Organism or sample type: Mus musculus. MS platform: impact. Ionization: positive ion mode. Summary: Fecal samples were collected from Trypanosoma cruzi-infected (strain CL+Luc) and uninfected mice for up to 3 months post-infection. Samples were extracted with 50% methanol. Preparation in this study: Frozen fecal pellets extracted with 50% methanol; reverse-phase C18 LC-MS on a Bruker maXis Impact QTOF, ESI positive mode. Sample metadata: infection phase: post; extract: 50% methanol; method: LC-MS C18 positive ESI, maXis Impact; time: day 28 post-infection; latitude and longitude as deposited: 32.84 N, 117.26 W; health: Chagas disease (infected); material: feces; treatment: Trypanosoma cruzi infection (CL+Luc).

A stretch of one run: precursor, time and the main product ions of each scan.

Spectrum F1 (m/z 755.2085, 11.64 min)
117.0961[100]
453.2950[99]
511.3397[92]
467.3143[86]
706.4883[84]
482.3167[75]
99.0860[73]
737.5027[73]
419.2634[72]
447.2954[72]
424.2767[71]
438.2918[70]
409.2687[69]
395.2538[68]
496.3306[64]
679.4619[64]
389.2538[64]
706.1546[63]

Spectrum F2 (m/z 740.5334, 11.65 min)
438.2911[100]
460.3034[88]
737.5025[87]
117.0959[83]
489.3279[81]
433.2780[78]
431.2822[74]
723.4863[74]
496.3322[71]
409.2693[68]
491.3233[66]
679.4645[63]
467.3145[62]
389.2531[60]
525.3530[59]
380.2522[55]
447.2945[54]
518.8480[53]

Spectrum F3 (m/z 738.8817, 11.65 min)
175.1378[100]
489.3226[83]
431.2824[78]
117.0959[74]
460.3050[73]
467.3102[71]
505.3364[68]
409.2699[64]
621.4196[64]
447.3008[56]
525.3527[55]
665.4443[55]
389.2540[54]
679.4619[52]
723.4927[51]
157.1273[51]
99.0858[50]
233.1786[50]

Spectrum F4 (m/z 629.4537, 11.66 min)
496.3289[100]
447.2950[56]
554.3745[56]
467.3090[55]
518.3433[55]
409.2763[54]
525.3510[54]
547.3696[50]
431.7826[48]
595.3640[44]
433.2857[43]
380.7528[39]
431.2799[37]
467.8161[37]
496.8364[37]
460.8080[37]
599.3893[36]
158.9675[36]

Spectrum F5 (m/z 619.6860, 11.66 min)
438.2881[100]
617.4204[99]
496.3403[97]
519.3369[96]
496.8358[91]
117.0967[82]
432.2729[81]
373.2434[78]
554.3619[78]
468.3028[77]
461.3062[73]
518.3423[73]
554.8706[69]
395.2511[67]
617.9144[66]
606.4036[61]
548.3549[59]
551.3453[59]

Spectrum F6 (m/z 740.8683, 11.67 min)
489.3250[100]
402.2611[91]
737.5031[86]
380.2488[85]
460.3030[84]
447.2927[84]
431.2823[83]
438.2908[82]
409.2707[81]
175.1380[77]
117.0949[76]
679.4599[74]
525.3535[71]
496.3308[71]
467.3090[69]
518.3461[66]
373.2417[65]
607.4039[65]

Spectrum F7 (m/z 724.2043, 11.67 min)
721.1637[100]
721.4995[79]
720.8295[72]
706.1512[66]
706.4885[56]
721.8314[39]
467.3114[32]
447.2947[30]
117.0963[28]
563.3803[27]
505.3375[26]
438.2917[26]
679.4639[26]
496.3348[25]
389.2511[25]
175.1372[23]
621.4172[23]
409.2700[20]

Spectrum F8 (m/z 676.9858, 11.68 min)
117.0955[100]
431.2766[63]
439.2820[60]
505.3310[59]
410.2653[59]
133.0919[56]
547.3615[55]
233.1838[54]
438.2907[53]
519.3360[53]
555.3595[51]
175.1376[49]
489.3268[48]
525.3539[47]
674.4408[47]
115.0786[47]
87.0502[46]
380.2496[46]

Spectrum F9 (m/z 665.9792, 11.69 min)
663.4374[100]
226.9570[93]
663.6916[93]
175.1356[86]
533.3501[68]
460.2989[60]
663.9375[58]
475.3080[57]
482.3190[55]
664.1983[55]
417.2677[54]
540.3558[54]
117.0961[54]
651.4271[53]
541.3541[52]
424.2780[51]
419.2646[50]
519.3398[50]

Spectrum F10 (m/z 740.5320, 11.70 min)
489.3230[100]
438.2910[93]
737.4991[93]
467.3111[86]
447.2952[81]
409.2685[80]
460.3005[79]
117.0953[76]
496.3325[75]
433.2794[74]
679.4582[73]
431.2810[67]
402.2609[65]
607.4001[62]
175.1371[60]
518.3442[58]
563.3772[57]
505.3359[57]

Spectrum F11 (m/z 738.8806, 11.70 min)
117.0957[100]
431.2834[93]
402.2601[81]
467.3115[81]
447.2932[80]
175.1366[79]
679.4607[78]
460.3023[77]
438.2884[75]
518.3455[75]
409.2693[75]
665.4410[74]
433.2795[74]
621.4176[74]
389.2523[73]
489.3232[71]
505.3319[70]
157.1266[66]

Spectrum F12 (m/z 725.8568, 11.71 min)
467.3102[100]
409.2701[97]
438.2891[94]
706.4848[92]
706.1518[91]
496.3307[89]
505.3362[77]
389.2517[76]
447.2932[76]
621.4189[73]
117.0952[71]
525.3530[68]
563.3766[64]
679.4583[63]
706.8180[61]
380.2475[58]
554.3721[49]
496.8329[49]

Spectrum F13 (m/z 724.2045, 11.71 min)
438.2913[100]
447.2939[83]
721.1616[79]
467.3098[79]
409.2685[77]
679.4582[75]
505.3328[71]
621.4167[68]
563.3735[67]
720.8262[62]
496.3295[62]
380.2483[62]
117.0955[59]
389.2514[57]
706.1522[53]
525.3510[51]
175.1367[49]
721.4953[47]

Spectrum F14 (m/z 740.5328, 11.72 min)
460.3026[100]
467.3103[94]
489.3206[88]
117.0949[87]
431.2804[86]
409.2686[83]
438.2894[81]
402.2596[79]
496.3340[75]
665.4424[72]
737.4982[72]
518.3414[69]
447.2921[69]
433.2764[67]
723.4846[64]
679.4570[63]
547.3630[63]
607.3996[62]

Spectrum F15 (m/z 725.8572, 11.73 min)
438.2887[100]
409.2682[90]
447.2942[88]
496.3304[86]
467.3084[85]
679.4604[77]
621.4166[72]
389.2503[71]
505.3350[61]
380.2469[59]
117.0950[58]
563.3752[58]
525.3499[53]
186.1273[49]
438.7902[47]
467.8124[47]
554.3699[44]
496.8335[43]

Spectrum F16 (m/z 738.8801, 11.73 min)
117.0955[100]
460.3013[99]
489.3232[86]
175.1356[84]
433.2772[81]
467.3117[79]
438.2909[79]
505.3326[77]
723.4824[75]
447.2918[75]
431.2808[71]
679.4572[64]
157.1250[64]
409.2672[64]
496.3290[62]
518.3410[60]
621.4157[60]
736.7333[59]

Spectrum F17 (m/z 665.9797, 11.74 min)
117.0961[100]
388.2465[69]
157.1270[69]
454.2823[68]
226.9555[67]
175.1369[67]
496.3288[60]
555.3602[60]
663.4423[57]
177.1170[56]
424.2733[56]
417.2699[56]
591.3889[55]
467.3084[55]
519.3383[55]
563.3664[54]
511.3358[52]
504.3267[52]

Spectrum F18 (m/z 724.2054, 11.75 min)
679.4623[100]
447.2922[100]
438.2906[95]
467.3117[92]
496.3335[84]
409.2693[81]
505.3359[80]
621.4190[78]
563.3783[76]
389.2521[72]
525.3545[69]
175.1361[67]
117.0958[65]
554.3757[63]
380.2490[61]
467.8124[48]
496.8330[48]
186.1280[45]

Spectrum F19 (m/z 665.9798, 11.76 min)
117.0968[100]
482.3177[62]
409.2702[53]
226.9560[52]
584.3901[52]
475.3065[47]
157.1254[47]
569.8814[44]
490.3193[43]
438.2912[42]
467.3040[41]
504.3274[41]
424.2743[40]
467.8094[40]
89.0659[39]
313.2039[38]
417.2699[38]
133.0897[38]

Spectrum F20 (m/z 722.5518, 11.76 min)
467.3101[100]
438.2903[97]
447.2950[82]
409.2696[81]
496.3317[77]
679.4615[76]
505.3357[71]
380.2498[67]
525.3527[64]
621.4182[63]
389.2523[61]
117.0955[60]
563.3796[59]
496.8331[51]
175.1368[50]
554.3728[50]
438.7925[48]
467.8153[47]

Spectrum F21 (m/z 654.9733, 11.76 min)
453.2958[100]
652.4350[91]
395.2530[82]
117.0961[81]
410.2585[78]
598.3966[69]
490.3173[67]
533.3508[66]
554.3734[66]
417.2666[65]
424.2720[65]
562.8719[65]
555.3613[62]
446.2901[62]
461.2904[61]
468.2978[59]
439.2794[59]
519.3345[58]

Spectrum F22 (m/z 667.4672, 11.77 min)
665.9528[100]
389.2514[80]
504.3322[78]
621.4108[77]
417.2666[73]
526.3440[72]
226.9544[66]
438.2889[65]
117.0945[63]
380.2437[61]
496.3267[59]
665.4392[59]
454.2955[58]
446.2827[57]
395.2551[57]
475.3030[56]
447.2950[56]
563.3635[56]

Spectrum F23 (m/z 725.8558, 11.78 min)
467.3105[100]
438.2895[97]
409.2693[95]
496.3318[88]
679.4601[78]
525.3525[75]
447.2941[75]
621.4201[71]
505.3356[68]
389.2531[66]
380.2475[61]
117.0956[58]
563.3789[57]
467.8148[48]
175.1372[46]
554.3736[45]
496.8311[43]
438.7928[43]

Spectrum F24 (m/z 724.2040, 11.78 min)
505.3358[100]
467.3108[97]
438.2907[95]
447.2950[92]
409.2700[90]
679.4618[89]
496.3321[85]
621.4203[84]
563.3784[82]
389.2524[80]
117.0952[64]
525.3536[63]
380.2493[63]
175.1370[49]
554.3737[49]
438.7924[48]
467.8130[48]
409.7710[44]

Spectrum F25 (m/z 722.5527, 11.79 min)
467.3110[100]
438.2902[86]
409.2690[79]
496.3324[79]
447.2937[77]
679.4616[74]
389.2535[71]
505.3354[66]
525.3538[59]
117.0959[59]
563.3765[58]
621.4191[58]
380.2492[56]
554.3746[48]
175.1371[42]
467.8129[40]
438.7931[40]
496.8349[39]

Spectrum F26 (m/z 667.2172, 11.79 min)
438.2850[100]
496.3314[94]
525.3513[88]
117.0956[87]
621.4188[86]
447.2879[82]
467.3056[80]
504.3296[78]
133.0919[76]
409.2650[71]
475.3112[71]
554.3795[71]
505.3251[70]
496.8339[68]
460.2999[67]
175.1365[67]
489.3198[67]
226.9541[67]

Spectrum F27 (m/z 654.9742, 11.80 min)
652.4355[100]
402.2599[100]
133.0903[92]
409.2691[87]
562.3723[82]
395.2538[82]
548.3561[80]
497.3262[79]
446.2854[77]
431.2821[74]
554.3678[74]
519.3314[73]
381.2434[72]
577.3782[71]
482.8179[70]
175.1405[69]
438.2873[69]
117.0945[68]

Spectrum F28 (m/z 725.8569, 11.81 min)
438.2888[100]
467.3097[99]
409.2685[90]
447.2933[88]
496.3309[85]
679.4604[73]
389.2512[70]
621.4167[68]
525.3518[68]
563.3755[66]
505.3343[65]
380.2474[58]
117.0956[55]
554.3712[51]
467.8103[51]
438.7913[49]
496.8310[40]
409.7697[38]

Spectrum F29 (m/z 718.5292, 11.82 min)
447.2934[100]
505.3340[94]
117.0951[79]
438.2890[73]
679.4583[72]
563.3757[65]
409.2689[65]
621.4188[65]
467.3098[63]
389.2523[60]
175.1369[59]
496.3296[58]
525.3544[49]
380.2486[42]
714.9755[40]
186.1281[40]
554.3691[37]
157.1252[36]

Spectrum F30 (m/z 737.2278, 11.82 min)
117.0954[100]
431.2822[95]
489.3222[78]
467.3099[75]
402.2607[74]
460.3024[70]
447.2918[68]
438.2897[68]
496.3279[63]
518.3447[62]
621.4156[61]
175.1368[60]
409.2665[59]
433.2757[58]
525.3533[58]
563.3741[57]
723.4824[57]
665.4427[56]
